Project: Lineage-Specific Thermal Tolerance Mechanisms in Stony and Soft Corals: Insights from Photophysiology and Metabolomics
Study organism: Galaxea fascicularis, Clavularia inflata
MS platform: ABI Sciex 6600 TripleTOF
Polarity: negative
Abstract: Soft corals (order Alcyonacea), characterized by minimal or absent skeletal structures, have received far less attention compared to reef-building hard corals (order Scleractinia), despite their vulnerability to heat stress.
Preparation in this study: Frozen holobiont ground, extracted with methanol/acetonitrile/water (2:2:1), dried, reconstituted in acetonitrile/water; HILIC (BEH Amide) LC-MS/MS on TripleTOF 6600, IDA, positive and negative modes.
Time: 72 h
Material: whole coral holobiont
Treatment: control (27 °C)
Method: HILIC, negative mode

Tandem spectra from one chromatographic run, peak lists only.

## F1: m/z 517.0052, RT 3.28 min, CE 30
{"peakList": [[438.300,1000],[390.915,47],[377.244,208],[374.988,161],[217.002,149]]}

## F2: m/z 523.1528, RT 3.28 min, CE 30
{"peakList": [[462.890,35],[461.303,35],[438.301,51],[292.144,69],[159.060,51],[148.008,1000],[120.012,66],[70.030,61]]}

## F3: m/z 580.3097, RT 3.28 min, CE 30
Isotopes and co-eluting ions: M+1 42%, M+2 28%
{"peakList": [[520.291,1000]]}

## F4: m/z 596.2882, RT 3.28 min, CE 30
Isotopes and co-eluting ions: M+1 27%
{"peakList": [[536.269,1000],[237.982,86],[178.944,40]]}

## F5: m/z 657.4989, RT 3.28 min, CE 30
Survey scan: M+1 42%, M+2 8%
{"peakList": [[657.501,1000],[655.420,8],[124.019,9]]}

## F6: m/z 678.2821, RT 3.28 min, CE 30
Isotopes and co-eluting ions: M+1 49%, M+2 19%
{"peakList": [[678.283,1000],[657.534,109],[657.486,182],[618.303,106],[536.270,625]]}

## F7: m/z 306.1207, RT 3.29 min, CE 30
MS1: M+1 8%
{"peakList": [[199.063,541],[155.068,715],[138.053,900],[109.025,1000],[61.989,452],[59.015,736]]}

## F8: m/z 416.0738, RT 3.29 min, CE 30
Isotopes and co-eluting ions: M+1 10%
{"peakList": [[148.006,407],[99.043,1000],[61.985,527],[41.998,868]]}

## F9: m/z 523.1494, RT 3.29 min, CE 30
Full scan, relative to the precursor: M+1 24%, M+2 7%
{"peakList": [[159.057,35],[148.006,1000],[120.013,52],[70.030,43]]}

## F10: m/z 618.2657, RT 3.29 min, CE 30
{"peakList": [[544.284,1000],[536.266,265],[438.297,539],[61.990,68]]}

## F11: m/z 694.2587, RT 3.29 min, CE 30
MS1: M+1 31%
{"peakList": [[694.455,790],[694.414,211],[694.374,526],[694.265,1000],[694.241,631]]}

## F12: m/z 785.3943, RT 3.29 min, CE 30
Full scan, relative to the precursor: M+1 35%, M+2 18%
{"peakList": [[725.375,298],[415.142,619],[397.158,44],[397.135,1000],[327.233,430],[287.083,56],[283.234,84],[235.082,85]]}

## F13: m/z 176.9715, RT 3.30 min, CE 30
{"peakList": [[114.971,1000]]}

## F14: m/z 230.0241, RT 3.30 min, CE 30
{"peakList": [[61.991,1000]]}

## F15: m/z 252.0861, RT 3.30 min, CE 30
{"peakList": [[138.105,249],[119.050,231],[88.037,745],[61.990,1000],[59.014,325],[44.999,71],[42.000,137]]}

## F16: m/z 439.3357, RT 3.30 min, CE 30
{"peakList": [[396.277,351],[378.247,1000],[377.228,171],[140.014,862],[78.960,230]]}

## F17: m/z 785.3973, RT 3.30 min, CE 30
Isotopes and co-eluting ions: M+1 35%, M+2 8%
{"peakList": [[725.403,72],[725.376,53],[725.354,39],[415.144,325],[397.137,1000],[395.873,49],[327.233,265],[235.081,90],[161.043,37]]}

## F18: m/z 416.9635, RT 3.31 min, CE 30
{"peakList": [[362.904,112],[356.985,1000],[355.009,222],[316.940,419],[314.970,417],[272.959,194],[192.947,245],[88.042,166],[61.987,93],[59.014,610]]}

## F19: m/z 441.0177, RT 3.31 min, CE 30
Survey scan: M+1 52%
{"peakList": [[397.244,391],[217.004,1000],[201.025,234],[130.087,54],[61.988,62]]}

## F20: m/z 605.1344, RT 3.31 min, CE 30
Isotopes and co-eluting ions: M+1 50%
{"peakList": [[605.158,1000],[605.113,121]]}

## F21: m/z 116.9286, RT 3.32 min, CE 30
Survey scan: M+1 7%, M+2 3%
{"peakList": [[99.949,60],[99.926,1000]]}

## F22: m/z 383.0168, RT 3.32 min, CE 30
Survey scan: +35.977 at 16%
{"peakList": [[301.024,979],[201.027,1000],[159.015,534]]}

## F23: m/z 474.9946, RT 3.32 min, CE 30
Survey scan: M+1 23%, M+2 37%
{"peakList": [[317.010,1000],[298.993,583],[274.162,930],[159.020,425]]}

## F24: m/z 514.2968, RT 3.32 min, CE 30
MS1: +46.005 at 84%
{"peakList": [[484.314,370],[470.300,365],[436.855,234],[393.255,1000],[393.229,167],[317.201,100],[78.961,199]]}

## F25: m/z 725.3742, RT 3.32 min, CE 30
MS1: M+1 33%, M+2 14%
{"peakList": [[415.144,661],[397.133,1000],[327.235,245],[327.219,82],[283.239,178],[235.085,116],[119.036,66],[59.017,35]]}

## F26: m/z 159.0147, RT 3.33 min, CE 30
{"peakList": [[123.902,290],[99.926,260],[97.033,342],[97.019,342],[59.016,1000]]}

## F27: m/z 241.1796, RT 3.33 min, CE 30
{"peakList": [[114.977,227],[114.969,681],[61.987,1000],[59.015,650]]}

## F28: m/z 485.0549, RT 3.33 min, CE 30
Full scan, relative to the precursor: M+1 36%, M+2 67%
{"peakList": [[393.002,636],[343.039,950],[340.973,474],[201.033,182],[201.024,1000],[61.987,50]]}

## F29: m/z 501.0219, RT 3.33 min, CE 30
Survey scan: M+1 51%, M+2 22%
{"peakList": [[400.912,37],[359.023,453],[359.008,331],[276.981,153],[257.121,118],[217.002,1000],[201.030,183]]}

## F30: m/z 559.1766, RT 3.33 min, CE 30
{"peakList": [[498.966,1000],[498.932,500],[470.930,729],[89.025,950]]}
